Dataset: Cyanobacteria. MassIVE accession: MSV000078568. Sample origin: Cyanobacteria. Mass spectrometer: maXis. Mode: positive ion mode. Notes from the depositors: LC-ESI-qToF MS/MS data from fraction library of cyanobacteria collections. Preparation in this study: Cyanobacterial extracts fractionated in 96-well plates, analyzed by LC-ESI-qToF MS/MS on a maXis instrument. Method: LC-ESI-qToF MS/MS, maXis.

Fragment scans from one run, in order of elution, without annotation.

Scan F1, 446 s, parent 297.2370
strong (>30%): 251.2002
medium (5-30%): 109.1010 113.0957 119.9107 121.1057 135.1196 150.1309 151.1141 153.0983 155.1071 178.0931 181.1208 195.1370 195.1787 199.1270 201.8631 205.1927 217.1855 233.1871 239.2398 249.1884 252.2035

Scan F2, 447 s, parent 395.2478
strong (>30%): 353.1678 393.2095
medium (5-30%): 107.9633 145.1051 179.1089 195.1174 203.1793 213.0582 213.1686 224.0965 229.0330 242.8702 264.1361 266.1484 271.2012 273.0495 305.2494 311.0906 319.2270 366.6662 371.1920 380.4005

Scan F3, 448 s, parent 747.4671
strong (>30%): 179.0698 385.2331
medium (5-30%): 165.1229 180.0757 217.1180 219.1063 220.1075 257.0717 260.1504 265.9634 339.1667 355.0681 367.2265 385.1793 386.1589 386.2357 404.1576 405.2585 406.1965 407.2159 409.2263 431.8580

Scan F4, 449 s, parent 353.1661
strong (>30%): 189.0143 271.0930 336.2579
medium (5-30%): 116.1038 122.0691 122.1042 152.1543 159.0752 179.9036 187.0603 190.0995 207.1393 211.1512 214.9098 226.1001 229.1566 256.1385 265.2111 291.1877 309.2157 313.1807 331.3029

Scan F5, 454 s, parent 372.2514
strong (>30%): 133.0968 145.0611 179.0664 182.1205 197.0794 244.1747 264.1912 273.0135 310.8802 314.1732 335.1473 354.3000 355.1358 357.0699 369.2302 369.4229

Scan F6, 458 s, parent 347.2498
strong (>30%): 91.0550 131.0862 178.0610 186.1331 187.1524 200.1503 201.8884 208.8842 209.1316 212.0629 220.8994 220.9319 241.1976 243.0531 262.9471 276.8740 283.2025 301.9171 303.2360 331.2601 345.2032 345.2390

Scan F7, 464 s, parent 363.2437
strong (>30%): 111.1381 119.0927 143.0665 149.0356 158.9647 177.1594 185.1273 188.9184 197.1380 226.9453 248.1837 267.1429 271.2340 275.0822 277.1789 292.8880 297.2156 345.2447 356.0175 361.1199 361.2307 363.2476

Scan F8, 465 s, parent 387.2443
strong (>30%): 217.1200 258.1600 299.1638
medium (5-30%): 181.0831 218.1264 257.1506 259.1645 275.1601 287.1605 300.1654 369.2415 370.2443
weak (<5%): 191.1037 204.1118 221.1153

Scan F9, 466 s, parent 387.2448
strong (>30%): 258.1592 299.1624
medium (5-30%): 217.1202 218.1254 259.1628 275.1617 287.1607 300.1643 369.2409
weak (<5%): 221.1153 273.1443 301.1731 370.2489

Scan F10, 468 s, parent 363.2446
strong (>30%): 234.1590 275.1615
medium (5-30%): 135.0784 158.9637 194.1255 235.1625 247.1675 251.1601 263.1643 266.1487 274.1577 276.1638 277.2187 303.1922 305.2423 345.2384 346.2491 361.2372
weak (<5%): 110.0328 136.0829 246.1588 361.1560

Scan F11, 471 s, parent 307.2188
strong (>30%): 261.2202 305.1558 305.2438
medium (5-30%): 95.1181 98.1025 107.0845 109.1019 135.1212 159.1159 163.1080 165.0154 177.1680 187.1487 194.1095 219.2078 233.2278 237.1878 243.2197 244.2086 262.2311 305.0789 305.2169

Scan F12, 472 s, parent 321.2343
strong (>30%): 119.0840 147.1128 149.0185 153.1254 160.1298 162.0912 165.1229 203.1261 277.2266 278.2235 281.2624 293.9174 301.1742 301.2157 306.1332 306.9207 307.2101 319.1429 319.2250

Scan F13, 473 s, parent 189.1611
strong (>30%): 133.1013 189.1640
medium (5-30%): 91.0531 95.0833 105.0657 119.0866 120.0501 128.9509 134.1042 140.0523 147.1136 148.0774 158.1227 164.0658 173.0984 174.1158 175.1019 180.1091 181.1147 181.9486 186.1277 186.9540

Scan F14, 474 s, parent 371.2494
strong (>30%): 369.2410 371.2543
medium (5-30%): 117.0664 127.0618 131.0876 141.0952 145.0993 158.9596 194.0902 203.1118 223.1323 241.1179 281.1222 281.1443 283.1579 307.2188 313.1781 325.2245 343.0111 355.0599 369.1931 369.2875

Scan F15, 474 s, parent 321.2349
strong (>30%): 321.2378
medium (5-30%): 151.1102 163.1113 170.1212 178.9465 181.1227 243.2114 259.8743 317.2067 319.2234
weak (<5%): 165.1331 273.2247 279.1736 286.2101 304.1482 319.1328

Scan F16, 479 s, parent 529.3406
strong (>30%): 154.9828 159.0725 161.0581 173.0957 191.1014 261.1430 262.1502 329.1734 340.2302 357.2463 369.2428 397.2710 411.2480 413.2664 425.2977 479.3140 495.3380 496.3471 497.3205 511.3325 521.1034 526.2864

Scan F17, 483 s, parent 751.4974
strong (>30%): 179.0691 387.2502
medium (5-30%): 159.1128 167.0696 209.0772 219.0608 226.9578 235.1054 255.1687 273.1848 321.0358 329.1738 369.2384 370.2547 382.2428 386.2352 388.2535 389.2544 394.2769 403.1822 452.2717 706.8564

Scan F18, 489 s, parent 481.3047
strong (>30%): 235.1285
medium (5-30%): 110.0415 138.0647 163.0098 194.1274 222.1576 233.1262 236.1331 248.1463 261.1497 296.1977 309.2039 310.2077 317.6786 319.2242 333.7171 337.2330 431.0150 435.2436 435.3076 436.3126 453.2965

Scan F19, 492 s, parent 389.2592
strong (>30%): 260.1733 301.1768 389.2643
medium (5-30%): 149.0247 165.0820 180.1130 219.1339 220.1449 236.1379 249.1466 259.1656 261.1796 272.1907 273.1862 277.1752 288.2023 293.1692 300.1683 302.1784 371.2534 372.2588 373.2700

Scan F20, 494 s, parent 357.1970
strong (>30%): 133.1059 139.1096 154.9705 163.1521 169.1028 177.1330 187.1534 189.1209 199.1045 201.1315 203.1801 217.1533 220.9333 234.0508 237.1084 241.1613 273.1046 288.9263 297.1643 311.1765 337.2528 355.2490

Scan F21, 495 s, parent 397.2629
strong (>30%): 357.2023
medium (5-30%): 151.1078 181.0773 207.2166 211.0992 230.0673 230.9194 243.2085 244.1591 264.1588 272.1789 279.0774 311.2908 319.2198 332.9483 351.2349 352.2353 358.2068 359.2119 360.7032 381.2823 394.2122

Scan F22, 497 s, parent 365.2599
strong (>30%): 110.0320 149.0931 150.0929 158.9723 175.1574 179.1093 183.1372 193.0908 221.1541 222.1624 223.1641 247.1191 249.1474 255.1409 263.1618 264.1104 264.1634 280.2185 291.1937 309.2008 324.2924 331.2641

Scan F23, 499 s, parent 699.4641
strong (>30%): 263.1624 357.2025 365.2645
medium (5-30%): 137.0424 149.1061 158.9647 189.0142 195.7799 226.9514 251.1711 264.1673 265.1677 273.1078 348.2613 358.2038 359.2101 365.2121 366.2691 369.2426 398.2225 431.9160 697.4576

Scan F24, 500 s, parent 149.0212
strong (>30%): 105.9529 135.1035
medium (5-30%): 91.0532 120.0880 123.9675 132.0038 132.0793 133.9598 134.0950 134.9652 136.1051 146.9825 149.0241

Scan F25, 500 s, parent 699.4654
strong (>30%): 357.2029 365.2643 369.2383
medium (5-30%): 163.1114 171.0075 173.0775 184.1133 206.1294 226.9492 227.1396 263.1602 312.3063 329.1736 353.1821 357.0998 358.2027 360.2053 366.2653 367.2850 370.2488 498.8856 531.2377

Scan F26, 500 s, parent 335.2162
strong (>30%): 149.0228
medium (5-30%): 99.0530 105.0351 122.0382 149.0979 150.0264 163.1470 167.0284 195.0785 201.1060 206.0910 214.9185 233.1209 251.1238 287.2313 333.1469 333.2471 333.2772 333.3280 333.3535
weak (<5%): 332.2208

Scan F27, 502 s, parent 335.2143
strong (>30%): 149.0224
medium (5-30%): 121.0302 122.0339 132.0840 150.0252 162.1319 189.1262 205.0852 233.1200 251.1236 333.1067 333.2321
weak (<5%): 167.0260 191.1737 265.1399 287.8659 313.1899 332.3190

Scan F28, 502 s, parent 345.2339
strong (>30%): 122.9479 123.0778 139.0736 140.9677 143.0698 151.0733 155.1049 159.0852 177.0971 181.0987 201.1488 229.1597 258.1578 261.2398 263.2484 279.2357 280.2366 301.2161 326.1047 327.2377 343.2203 343.2562

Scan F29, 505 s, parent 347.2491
strong (>30%): 345.2382
medium (5-30%): 115.0576 149.1377 155.0846 163.1268 175.1100 179.1464 187.1482 220.0339 221.9717 239.2387 247.0973 250.1819 253.2192 281.1058 299.1908 300.8948 301.2194 304.0930 329.2451 342.2379 345.1888

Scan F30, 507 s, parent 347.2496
strong (>30%): 345.2357
medium (5-30%): 78.0291 111.0082 115.0577 127.1091 131.0841 133.0992 136.0844 152.0390 159.0778 163.1167 169.0977 171.1171 201.1627 253.2079 255.2247 259.1374 303.8641 304.2389 320.2235 322.2066 345.1587
